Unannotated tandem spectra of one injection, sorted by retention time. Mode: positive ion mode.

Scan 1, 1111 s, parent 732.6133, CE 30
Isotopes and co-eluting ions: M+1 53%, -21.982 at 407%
89.0595; 528 | 133.0863; 1000 | 184.0726; 441 | 253.7314; 476 | 465.9656; 440 | 498.4443; 485 | 566.8264; 466 | 591.5702; 448

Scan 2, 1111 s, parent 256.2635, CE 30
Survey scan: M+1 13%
194.0099; 201 | 236.9949; 117 | 256.2633; 1000

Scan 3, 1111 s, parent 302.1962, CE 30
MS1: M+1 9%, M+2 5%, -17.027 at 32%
53.2860; 986 | 55.5274; 903 | 61.3693; 1000

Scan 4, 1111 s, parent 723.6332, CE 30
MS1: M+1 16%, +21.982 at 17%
88.1121; 1000 | 110.0262; 549 | 166.1367; 612 | 195.1614; 675 | 285.7588; 568 | 492.0298; 651

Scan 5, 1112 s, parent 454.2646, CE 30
72.2680; 460 | 88.1118; 1000

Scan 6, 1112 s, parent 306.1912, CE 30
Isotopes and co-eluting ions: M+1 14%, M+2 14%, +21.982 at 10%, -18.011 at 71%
51.9950; 884 | 194.8585; 834 | 208.0678; 832 | 235.0276; 1000

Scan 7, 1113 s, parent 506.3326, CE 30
59.8045; 146 | 88.1119; 1000 | 99.0448; 187 | 102.1274; 150 | 137.2104; 136 | 186.4834; 145

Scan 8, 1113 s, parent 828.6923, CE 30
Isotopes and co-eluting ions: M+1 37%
113.0593; 1000 | 173.0811; 288 | 184.0729; 990 | 343.8220; 140 | 514.6263; 145 | 517.3765; 139 | 687.6368; 249 | 743.2181; 126

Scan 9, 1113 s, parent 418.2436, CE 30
60.0811; 182 | 74.0964; 335 | 88.1118; 1000 | 102.1281; 347

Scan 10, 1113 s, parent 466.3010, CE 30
74.0969; 837 | 88.1120; 1000 | 172.0531; 773 | 348.8132; 860

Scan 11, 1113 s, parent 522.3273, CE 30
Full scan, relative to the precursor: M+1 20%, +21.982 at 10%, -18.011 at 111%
88.1121; 1000 | 143.0532; 322 | 332.1720; 311 | 351.3756; 312 | 383.9537; 307 | 387.0306; 302

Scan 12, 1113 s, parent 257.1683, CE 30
88.9092; 112 | 103.1285; 113 | 153.1589; 124 | 257.1671; 1000

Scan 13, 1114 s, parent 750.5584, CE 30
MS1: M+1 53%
88.1120; 1000 | 109.4554; 23 | 144.4297; 25 | 181.7267; 22 | 256.7953; 22

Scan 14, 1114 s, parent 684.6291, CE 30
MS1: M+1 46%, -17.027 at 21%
95.0860; 284 | 121.1021; 337 | 201.1651; 253 | 310.3112; 801 | 365.1265; 298 | 471.0701; 276 | 628.5637; 323 | 648.6283; 544 | 666.6423; 1000

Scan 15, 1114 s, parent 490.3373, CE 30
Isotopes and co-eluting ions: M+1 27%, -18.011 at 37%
59.0602; 257 | 88.1116; 1000 | 102.1278; 195 | 378.0616; 146

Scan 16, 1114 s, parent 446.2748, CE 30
59.9328; 102 | 88.1118; 1000 | 102.1278; 231 | 113.9389; 112

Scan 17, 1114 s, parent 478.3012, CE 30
59.0606; 19 | 73.0716; 16 | 88.1119; 1000 | 97.0651; 18

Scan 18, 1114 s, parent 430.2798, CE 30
59.6447; 204 | 88.1117; 1000 | 102.1274; 378 | 136.4542; 213 | 247.8448; 209

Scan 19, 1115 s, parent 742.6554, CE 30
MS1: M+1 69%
88.1123; 1000 | 121.0777; 488 | 312.5761; 515

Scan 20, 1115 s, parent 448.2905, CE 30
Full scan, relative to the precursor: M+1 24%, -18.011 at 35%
81.4314; 104 | 88.1119; 1000 | 95.8764; 101 | 102.1284; 105 | 218.4809; 95 | 292.5422; 139

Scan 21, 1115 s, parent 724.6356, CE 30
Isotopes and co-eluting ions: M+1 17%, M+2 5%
88.1120; 1000 | 134.0375; 140 | 194.1005; 156 | 243.6881; 132

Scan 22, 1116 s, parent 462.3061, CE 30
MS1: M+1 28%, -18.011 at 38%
88.1119; 1000 | 94.9767; 228 | 102.1279; 557 | 326.2859; 221

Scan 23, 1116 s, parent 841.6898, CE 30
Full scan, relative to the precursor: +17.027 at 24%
94.2774; 337 | 102.1277; 1000 | 121.2442; 357 | 184.0729; 907 | 197.2737; 361 | 248.7600; 425

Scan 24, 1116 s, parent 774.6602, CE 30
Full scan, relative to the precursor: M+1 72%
184.0737; 1000 | 262.2135; 292 | 355.3796; 342 | 633.6045; 380

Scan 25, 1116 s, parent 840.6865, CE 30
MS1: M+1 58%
102.1275; 1000 | 214.2413; 76 | 250.2536; 313 | 251.2575; 186 | 660.6672; 100

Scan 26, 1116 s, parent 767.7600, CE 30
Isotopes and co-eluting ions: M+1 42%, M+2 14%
88.1124; 350 | 97.2173; 270 | 102.1278; 1000 | 111.0979; 264 | 250.5762; 254

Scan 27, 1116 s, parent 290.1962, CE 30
169.0860; 1000 | 187.9783; 644 | 249.0256; 479

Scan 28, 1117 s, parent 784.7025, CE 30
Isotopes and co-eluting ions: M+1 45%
113.0596; 1000 | 169.0292; 356 | 173.0811; 513 | 184.0733; 461 | 244.9074; 247 | 535.9923; 377

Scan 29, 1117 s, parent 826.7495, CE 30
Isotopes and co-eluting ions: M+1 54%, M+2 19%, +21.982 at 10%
88.1120; 1000 | 184.0735; 68 | 214.0552; 29 | 250.2545; 93 | 278.2491; 33

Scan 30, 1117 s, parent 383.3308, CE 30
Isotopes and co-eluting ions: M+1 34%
57.2726; 151 | 76.7995; 158 | 88.1120; 231 | 101.1730; 167 | 383.3315; 1000

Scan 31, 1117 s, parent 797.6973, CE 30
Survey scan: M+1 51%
95.0857; 376 | 184.0737; 464 | 197.0813; 1000 | 296.1825; 269 | 345.3543; 281 | 552.9245; 257

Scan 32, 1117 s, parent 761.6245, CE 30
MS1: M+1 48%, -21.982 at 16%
118.0011; 24 | 183.8840; 20 | 184.0738; 43 | 210.9301; 19 | 400.1897; 20 | 701.6046; 96 | 761.6257; 1000

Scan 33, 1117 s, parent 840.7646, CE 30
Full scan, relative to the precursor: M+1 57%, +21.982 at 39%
102.1276; 1000 | 124.9955; 139 | 125.0929; 112 | 140.8171; 123 | 184.0734; 242 | 239.2547; 172 | 250.2529; 710 | 251.2566; 489 | 415.0738; 149 | 518.9841; 140 | 570.6692; 133 | 598.3274; 122 | 660.6600; 144 | 772.9088; 133

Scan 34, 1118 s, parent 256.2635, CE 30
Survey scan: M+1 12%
61.0132; 129 | 194.0097; 227 | 217.9163; 126 | 256.2638; 1000

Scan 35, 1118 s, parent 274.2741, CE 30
147.8300; 164 | 173.8747; 151 | 224.0824; 154 | 274.2741; 1000

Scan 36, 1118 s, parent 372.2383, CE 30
50.5816; 194 | 58.1441; 199 | 61.2415; 198 | 70.8545; 207 | 88.1119; 1000 | 93.8084; 188 | 102.1278; 304 | 141.7520; 194 | 245.8197; 214 | 352.4523; 207

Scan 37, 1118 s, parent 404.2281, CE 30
51.2275; 211 | 53.3669; 177 | 56.3271; 176 | 57.1971; 188 | 88.1121; 1000 | 95.4966; 168 | 102.1278; 229 | 119.3443; 178 | 121.1446; 169 | 160.2730; 195

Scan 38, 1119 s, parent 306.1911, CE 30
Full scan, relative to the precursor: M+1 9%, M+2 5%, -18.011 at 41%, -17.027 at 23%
57.0289; 933 | 65.5079; 875 | 102.5251; 973 | 129.5676; 873 | 139.9346; 1000 | 144.2128; 909 | 165.8104; 886 | 170.6524; 939

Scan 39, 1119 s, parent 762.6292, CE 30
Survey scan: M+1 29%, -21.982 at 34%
171.7973; 115 | 380.0533; 111 | 702.6033; 135 | 762.6299; 1000

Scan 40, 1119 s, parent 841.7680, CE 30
99.9289; 494 | 102.1277; 1000 | 184.0746; 731 | 213.7702; 577

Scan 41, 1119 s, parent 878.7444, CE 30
151.1478; 1000 | 707.0040; 892 | 753.3864; 858

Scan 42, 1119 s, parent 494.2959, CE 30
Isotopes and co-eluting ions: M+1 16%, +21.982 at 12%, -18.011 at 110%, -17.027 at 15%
81.9695; 437 | 88.1121; 670 | 102.1276; 1000 | 118.9714; 633 | 480.8531; 461

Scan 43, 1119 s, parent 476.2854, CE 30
59.0602; 281 | 88.1120; 1000 | 102.1274; 519 | 340.3889; 243

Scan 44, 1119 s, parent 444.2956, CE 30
50.9159; 340 | 59.0604; 362 | 83.0317; 283 | 88.1120; 1000 | 102.1280; 332 | 270.0385; 284

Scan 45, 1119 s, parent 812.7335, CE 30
105.9211; 516 | 145.1720; 525 | 170.8409; 587 | 184.0730; 1000 | 197.0810; 798

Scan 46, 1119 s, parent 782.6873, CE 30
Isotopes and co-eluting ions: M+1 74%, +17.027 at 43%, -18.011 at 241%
132.0368; 389 | 184.0739; 1000 | 272.7222; 411 | 450.2905; 438 | 513.4576; 424

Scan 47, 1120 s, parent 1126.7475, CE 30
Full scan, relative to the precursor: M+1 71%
119.0854; 1000 | 126.1298; 70 | 133.0649; 140 | 208.8376; 71 | 363.1682; 71 | 367.2848; 75 | 391.8304; 79 | 469.0143; 68

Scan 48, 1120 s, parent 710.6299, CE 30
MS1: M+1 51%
88.1121; 1000 | 129.0431; 495 | 163.4220; 471

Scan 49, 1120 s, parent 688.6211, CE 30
89.0595; 251 | 133.0861; 228 | 294.9863; 69 | 392.0782; 81 | 445.8327; 88 | 688.6278; 1000

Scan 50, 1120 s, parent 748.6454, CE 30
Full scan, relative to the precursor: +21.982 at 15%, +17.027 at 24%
82.8673; 994 | 179.8714; 984 | 184.0741; 1000 | 274.6998; 877

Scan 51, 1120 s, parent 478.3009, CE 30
59.0605; 26 | 88.1119; 1000 | 102.1279; 22 | 130.8265; 18

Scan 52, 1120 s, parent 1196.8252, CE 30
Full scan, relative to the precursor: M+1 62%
144.5229; 940 | 148.4202; 1000 | 585.1790; 956

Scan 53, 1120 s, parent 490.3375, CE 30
59.0601; 161 | 88.1118; 1000 | 129.5665; 173 | 336.8864; 197

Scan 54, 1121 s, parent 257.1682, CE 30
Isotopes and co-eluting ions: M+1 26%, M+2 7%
54.1852; 120 | 72.8489; 130 | 116.3292; 143 | 257.1679; 1000

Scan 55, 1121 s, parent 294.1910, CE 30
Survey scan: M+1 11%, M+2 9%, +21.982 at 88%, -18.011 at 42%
62.9201; 972 | 146.0976; 847 | 201.9248; 775 | 221.1199; 1000

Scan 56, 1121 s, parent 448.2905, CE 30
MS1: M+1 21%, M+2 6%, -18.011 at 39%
76.4470; 114 | 85.9327; 115 | 88.1119; 1000 | 102.1279; 211 | 391.6398; 112

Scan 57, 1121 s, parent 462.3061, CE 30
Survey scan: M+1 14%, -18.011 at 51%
58.9414; 192 | 87.0438; 177 | 88.1120; 1000 | 102.1279; 281

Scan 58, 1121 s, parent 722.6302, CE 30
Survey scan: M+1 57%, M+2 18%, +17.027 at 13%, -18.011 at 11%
88.1121; 1000 | 115.8639; 644 | 255.0547; 831 | 333.8677; 679

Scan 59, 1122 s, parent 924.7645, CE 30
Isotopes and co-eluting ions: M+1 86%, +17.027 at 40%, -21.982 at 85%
155.3568; 889 | 184.0723; 1000 | 197.3699; 775 | 208.5956; 736 | 278.7170; 844 | 365.1304; 801

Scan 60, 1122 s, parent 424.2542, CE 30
60.0884; 781 | 88.1123; 1000 | 89.0594; 819 | 164.1982; 737 | 239.1474; 943 | 268.7376; 775

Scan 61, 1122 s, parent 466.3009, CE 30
56.6511; 408 | 65.6515; 353 | 80.7559; 386 | 86.1346; 484 | 88.1122; 1000 | 230.3951; 363 | 254.8292; 355

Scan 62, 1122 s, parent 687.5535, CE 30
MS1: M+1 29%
76.7060; 279 | 91.8083; 234 | 102.1057; 236 | 687.5590; 1000

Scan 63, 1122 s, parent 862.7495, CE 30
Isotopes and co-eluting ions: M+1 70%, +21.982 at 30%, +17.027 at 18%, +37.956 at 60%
95.0855; 719 | 184.0735; 1000 | 233.8779; 640 | 335.9622; 591 | 371.9683; 546 | 451.4276; 572 | 478.1955; 519 | 479.9947; 533 | 559.4735; 708 | 583.9542; 601 | 585.4873; 552 | 587.5091; 881

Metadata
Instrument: Thermo Orbitrap ID-X Tribrid
Method: positive mode lipidomics, C18
Run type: pooled QC
Sample: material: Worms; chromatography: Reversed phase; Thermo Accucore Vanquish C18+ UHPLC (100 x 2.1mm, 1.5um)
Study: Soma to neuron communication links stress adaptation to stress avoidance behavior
